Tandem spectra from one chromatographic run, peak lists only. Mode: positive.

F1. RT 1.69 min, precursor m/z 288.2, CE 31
{"masses": [153.1,270.1],
 "heights": [0.01,1.00]}

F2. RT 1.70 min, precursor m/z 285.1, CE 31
{"masses": [153.2,267.1],
 "heights": [1.00,0.01]}

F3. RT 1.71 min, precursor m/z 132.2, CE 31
{"masses": [86.1,113.1,114.0],
 "heights": [1.00,0.01,0.01]}

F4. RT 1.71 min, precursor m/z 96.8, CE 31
{"masses": [55.1,56.0,67.1,68.2,69.1,79.2,97.1],
 "heights": [0.17,0.09,0.03,0.02,0.79,1.00,0.15]}

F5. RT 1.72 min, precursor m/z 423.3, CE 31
{"masses": [136.2,156.1,207.1,208.2,233.2,235.0,236.0,261.1,271.3,280.2,303.1,335.6,338.1,339.2,348.2,360.4,364.5,365.3,377.6,404.1,405.4,406.3],
 "heights": [0.40,0.10,1.00,0.12,0.04,0.89,0.11,0.04,0.20,0.17,0.05,0.04,0.05,0.04,0.05,0.03,0.14,0.05,0.04,0.05,0.37,0.06]}

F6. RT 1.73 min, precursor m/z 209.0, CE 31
{"masses": [94.1,163.1,192.1],
 "heights": [0.01,0.02,1.00]}

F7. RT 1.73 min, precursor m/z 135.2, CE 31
{"masses": [89.2,93.1,94.2,107.1,117.1,118.1],
 "heights": [1.00,0.01,0.02,0.04,0.01,0.11]}

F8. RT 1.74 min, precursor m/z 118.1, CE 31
{"masses": [72.1],
 "heights": [1.00]}

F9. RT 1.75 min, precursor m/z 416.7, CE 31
{"masses": [146.1,192.2,209.1,286.9,329.2,356.3,357.3,370.3,371.6,373.2,379.6,385.2,388.2,389.2,392.8,398.0,399.1,399.9],
 "heights": [0.02,0.25,1.00,0.01,0.01,0.01,0.01,0.01,0.01,0.01,0.01,0.01,0.01,0.01,0.01,0.02,0.03,0.07]}

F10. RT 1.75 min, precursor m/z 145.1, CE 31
{"masses": [85.1,86.1,98.4,99.2,103.1,127.1,128.2],
 "heights": [1.00,0.06,0.02,0.03,0.05,0.51,0.01]}

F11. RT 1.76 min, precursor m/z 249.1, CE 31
{"masses": [103.2,120.1,144.0,161.0,175.2,189.1,203.0,207.1,231.0],
 "heights": [0.01,0.20,0.32,0.23,0.01,0.02,0.10,0.26,1.00]}

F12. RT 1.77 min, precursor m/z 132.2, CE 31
{"masses": [86.2],
 "heights": [1.00]}

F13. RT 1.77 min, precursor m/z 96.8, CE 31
{"masses": [55.0,69.1,79.1,97.0],
 "heights": [0.24,1.00,0.28,0.09]}

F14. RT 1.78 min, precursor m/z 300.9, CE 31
{"masses": [169.1,282.1,283.1],
 "heights": [1.00,0.01,0.02]}

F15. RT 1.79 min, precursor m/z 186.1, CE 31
{"masses": [86.2,110.1,111.2,120.1,123.2,126.2,138.2,139.1,140.1,141.1,143.1,149.2,151.1,153.0,154.0,157.1,158.1,167.1,168.2,169.1,170.1,176.7],
 "heights": [0.06,0.69,0.08,0.05,0.20,0.12,0.06,0.21,0.17,0.05,0.07,0.06,0.12,0.05,0.08,0.20,0.18,1.00,0.88,0.75,0.35,0.06]}

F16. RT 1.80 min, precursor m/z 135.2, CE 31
{"masses": [89.2,107.2],
 "heights": [1.00,0.02]}

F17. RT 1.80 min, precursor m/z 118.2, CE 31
{"masses": [72.3],
 "heights": [1.00]}

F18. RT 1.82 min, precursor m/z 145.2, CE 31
{"masses": [85.1,86.1,99.1,103.2,127.0],
 "heights": [1.00,0.06,0.02,0.04,0.45]}

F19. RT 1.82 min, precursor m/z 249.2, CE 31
{"masses": [81.1,85.2,95.1,109.2,113.1,121.1,122.1,137.1,138.2,153.1,161.1,175.1,176.1,178.2,179.1,202.2,221.2,230.3,231.1,232.1,240.3,249.2],
 "heights": [0.12,0.20,0.18,0.06,0.22,0.07,0.15,1.00,0.10,0.05,0.05,0.46,0.13,0.37,0.06,0.04,0.19,0.07,0.15,0.04,0.04,0.21]}

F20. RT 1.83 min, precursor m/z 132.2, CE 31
{"masses": [86.1,113.1,114.1],
 "heights": [1.00,0.01,0.01]}

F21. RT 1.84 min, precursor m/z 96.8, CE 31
{"masses": [55.2,69.1,70.3,79.2,97.1],
 "heights": [0.31,1.00,0.02,0.73,0.12]}

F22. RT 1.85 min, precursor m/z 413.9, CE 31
{"masses": [130.2,137.1,200.1,218.1,224.1,242.0,260.0,277.9],
 "heights": [0.03,0.13,0.08,0.04,0.17,0.25,0.34,1.00]}

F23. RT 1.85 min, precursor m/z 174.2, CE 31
{"masses": [126.3,127.2,128.2,129.2,156.1,157.2],
 "heights": [0.02,0.24,1.00,0.01,0.02,0.03]}

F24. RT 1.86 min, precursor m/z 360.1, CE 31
{"masses": [124.1,180.1,198.2],
 "heights": [0.03,0.03,1.00]}

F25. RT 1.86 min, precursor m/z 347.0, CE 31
{"masses": [128.2,174.3],
 "heights": [0.04,1.00]}

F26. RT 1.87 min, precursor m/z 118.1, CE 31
{"masses": [72.1,100.3],
 "heights": [1.00,0.01]}

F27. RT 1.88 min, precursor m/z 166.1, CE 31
{"masses": [120.1,149.1],
 "heights": [1.00,0.03]}

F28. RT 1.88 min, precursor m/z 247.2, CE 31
{"masses": [72.1,118.1,130.1,148.1,164.1,184.1,201.1,229.0,230.1],
 "heights": [0.13,1.00,0.02,0.01,0.06,0.05,0.01,0.09,0.31]}

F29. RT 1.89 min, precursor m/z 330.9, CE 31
{"masses": [120.2,166.1,283.8,312.2,313.1],
 "heights": [0.06,1.00,0.01,0.01,0.02]}

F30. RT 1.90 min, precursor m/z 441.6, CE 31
{"masses": [244.3,258.1,261.1,275.9,295.3,296.3,297.3,301.1,325.3,360.6,369.4,383.3,391.9,395.2,397.2,398.2,413.5,422.8,423.5,424.4,427.7,432.2],
 "heights": [0.22,0.27,0.21,0.68,0.31,0.57,0.39,0.20,0.35,0.29,0.41,0.33,0.21,0.32,0.21,0.29,0.36,0.59,0.72,1.00,0.22,0.60]}

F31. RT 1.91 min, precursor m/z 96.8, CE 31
{"masses": [66.5,68.1,69.0,79.3],
 "heights": [1.00,0.55,0.88,0.83]}

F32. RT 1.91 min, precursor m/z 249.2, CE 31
{"masses": [72.2,81.1,85.1,95.2,109.1,113.1,119.1,121.1,122.1,137.1,138.2,148.2,153.2,161.3,176.2,178.2,179.2,193.2,221.2,222.1,231.1,249.2],
 "heights": [0.03,0.12,0.20,0.16,0.04,0.26,0.03,0.07,0.15,1.00,0.10,0.04,0.05,0.04,0.07,0.44,0.06,0.04,0.20,0.05,0.03,0.27]}

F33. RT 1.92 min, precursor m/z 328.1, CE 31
{"masses": [310.2],
 "heights": [1.00]}

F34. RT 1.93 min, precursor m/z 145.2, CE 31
{"masses": [85.1,86.1,99.1,103.2,127.1],
 "heights": [1.00,0.07,0.03,0.05,0.46]}

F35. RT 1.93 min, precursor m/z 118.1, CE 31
{"masses": [72.1],
 "heights": [1.00]}

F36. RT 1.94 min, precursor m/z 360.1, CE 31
{"masses": [124.1,180.2,198.1],
 "heights": [0.04,0.04,1.00]}

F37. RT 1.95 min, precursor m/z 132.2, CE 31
{"masses": [86.1,114.1],
 "heights": [1.00,0.01]}

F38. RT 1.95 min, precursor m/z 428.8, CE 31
{"masses": [347.7,348.9],
 "heights": [1.00,0.01]}

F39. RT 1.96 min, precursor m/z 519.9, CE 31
{"masses": [154.1,196.1,358.0],
 "heights": [0.03,1.00,0.25]}

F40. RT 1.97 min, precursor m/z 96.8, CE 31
{"masses": [55.2,67.1,68.1,69.2,76.0,79.2],
 "heights": [0.40,0.08,0.07,0.89,0.06,1.00]}

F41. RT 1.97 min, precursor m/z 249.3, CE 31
{"masses": [72.1,81.1,85.1,95.1,109.2,113.1,121.2,122.2,123.2,137.1,138.2,148.2,153.1,161.2,176.1,178.2,179.2,180.2,193.1,221.3,222.3,249.2],
 "heights": [0.03,0.14,0.23,0.18,0.05,0.22,0.05,0.18,0.03,1.00,0.09,0.02,0.05,0.03,0.08,0.42,0.12,0.02,0.06,0.17,0.03,0.25]}

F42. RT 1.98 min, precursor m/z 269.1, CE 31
{"masses": [206.1,223.1,252.0,253.1],
 "heights": [0.13,0.28,1.00,0.03]}

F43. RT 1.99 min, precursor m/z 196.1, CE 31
{"masses": [58.1,70.2,89.1,107.1,121.1,133.1,137.1,138.2,140.1,150.1,151.2,153.1,154.1,164.0,168.1,169.2,177.0,178.1,179.1,181.0,182.0,196.2],
 "heights": [0.02,0.01,0.11,0.01,0.47,0.11,0.01,0.04,0.07,0.02,0.03,0.02,0.02,0.37,1.00,0.08,0.06,0.03,0.01,0.14,0.01,0.05]}

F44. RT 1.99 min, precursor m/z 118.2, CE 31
{"masses": [72.2],
 "heights": [1.00]}

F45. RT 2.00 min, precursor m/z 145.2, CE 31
{"masses": [85.1,86.1,98.1,99.1,103.2,127.1],
 "heights": [1.00,0.06,0.01,0.04,0.04,0.47]}

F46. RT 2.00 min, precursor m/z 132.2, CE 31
{"masses": [86.1,113.1,114.1],
 "heights": [1.00,0.01,0.01]}

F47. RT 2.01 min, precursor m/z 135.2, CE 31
{"masses": [89.1,107.1,117.1],
 "heights": [1.00,0.04,0.01]}

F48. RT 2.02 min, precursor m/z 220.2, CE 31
{"masses": [72.1,90.1,116.1,174.1,184.1,202.1,203.2],
 "heights": [0.02,0.41,0.05,0.04,0.25,1.00,0.01]}

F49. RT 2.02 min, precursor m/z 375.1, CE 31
{"masses": [340.1,357.2,358.0],
 "heights": [0.67,0.24,1.00]}

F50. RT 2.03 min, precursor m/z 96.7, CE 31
{"masses": [54.2,55.2,66.0,67.5,68.4,69.2,78.1,79.2],
 "heights": [0.10,0.46,0.03,0.05,0.14,1.00,0.08,0.66]}

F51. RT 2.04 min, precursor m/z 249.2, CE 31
{"masses": [72.2,81.2,85.2,95.1,109.2,113.1,121.2,122.2,137.1,138.2,148.2,153.0,161.2,176.1,178.1,179.2,193.2,220.2,221.2,230.3,231.2,249.2],
 "heights": [0.04,0.13,0.22,0.21,0.05,0.30,0.08,0.14,1.00,0.10,0.05,0.05,0.03,0.06,0.38,0.10,0.06,0.06,0.19,0.04,0.03,0.22]}

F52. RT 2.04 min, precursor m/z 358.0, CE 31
{"masses": [137.1,154.0,196.1,245.2,258.3,259.4,269.0,272.3,297.3,298.2,301.3,311.4,312.2,315.2,328.1,329.2,339.3,340.1,341.3,349.3],
 "heights": [0.04,0.03,1.00,0.02,0.01,0.01,0.02,0.02,0.01,0.02,0.01,0.02,0.01,0.01,0.02,0.01,0.05,0.27,0.08,0.01]}

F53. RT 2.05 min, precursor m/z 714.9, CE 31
{"masses": [298.4,356.1,358.0,514.5,550.9,553.0,603.6,610.5,655.6,665.4,673.4,681.6,682.3,687.2,692.1,694.3,698.3,699.0,702.1,704.7,706.3,707.1],
 "heights": [0.26,0.90,0.79,0.32,0.54,0.24,0.19,0.44,0.22,0.25,0.20,0.44,0.62,0.31,0.35,0.30,0.20,0.24,0.25,0.65,1.00,0.23]}

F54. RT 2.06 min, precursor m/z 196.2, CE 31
{"masses": [137.1,138.1,154.1,155.2,164.0,179.1],
 "heights": [0.43,0.02,1.00,0.03,0.03,0.06]}

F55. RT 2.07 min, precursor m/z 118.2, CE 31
{"masses": [72.1],
 "heights": [1.00]}

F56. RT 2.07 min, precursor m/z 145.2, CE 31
{"masses": [85.1,86.1,99.1,103.1,127.1],
 "heights": [1.00,0.06,0.03,0.04,0.46]}

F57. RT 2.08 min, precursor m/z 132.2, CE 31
{"masses": [86.2],
 "heights": [1.00]}

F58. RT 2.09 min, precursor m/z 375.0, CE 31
{"masses": [225.1,260.3,274.2,289.2,290.3,299.1,302.3,311.3,312.2,315.3,316.3,330.1,340.2,342.2,346.4,347.4,353.7,356.2,357.2,358.1,364.9,366.0],
 "heights": [0.03,0.03,0.04,0.03,0.05,0.07,0.04,0.03,0.05,0.08,0.06,0.04,0.62,0.05,0.06,0.03,0.03,0.28,0.58,1.00,0.08,0.05]}

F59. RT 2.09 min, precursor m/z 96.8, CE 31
{"masses": [55.2,68.0,69.1,70.5,79.1,88.2],
 "heights": [0.29,0.12,1.00,0.02,0.68,0.02]}

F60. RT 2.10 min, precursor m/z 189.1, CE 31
{"masses": [132.1,143.1,171.0],
 "heights": [0.20,1.00,0.56]}

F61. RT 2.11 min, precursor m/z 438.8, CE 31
{"masses": [135.2,152.1,153.2,176.2,194.2,206.2,223.1,224.2,354.1,355.7,356.5,360.8,370.0,378.2,405.4,419.6,421.3,426.6,429.5],
 "heights": [0.04,0.31,0.02,0.02,0.02,0.02,1.00,0.10,0.01,0.04,0.01,0.03,0.02,0.02,0.02,0.01,0.01,0.02,0.01]}

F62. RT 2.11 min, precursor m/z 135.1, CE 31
{"masses": [89.1,107.2,117.1],
 "heights": [1.00,0.03,0.01]}

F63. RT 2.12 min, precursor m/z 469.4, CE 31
{"masses": [157.1,158.3,185.1,186.2,255.9,271.5,275.2,337.8,391.3,405.3,411.7,419.3,423.4,426.1,448.1,450.2,451.2,452.0,453.9,454.5,456.1,461.3],
 "heights": [0.78,0.06,1.00,0.07,0.14,0.05,0.03,0.05,0.06,0.06,0.04,0.08,0.07,0.03,0.03,0.14,0.17,0.13,0.11,0.10,0.05,0.05]}

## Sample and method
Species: Rattus norvegicus
Mass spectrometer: Thermo Q Exactive Orbitrap
Method: positive mode, reversed phase C18-PFP
Material: brain tissue
Sample: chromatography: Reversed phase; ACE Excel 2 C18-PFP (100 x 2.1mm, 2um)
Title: Cocaine administration and withdrawal
Repository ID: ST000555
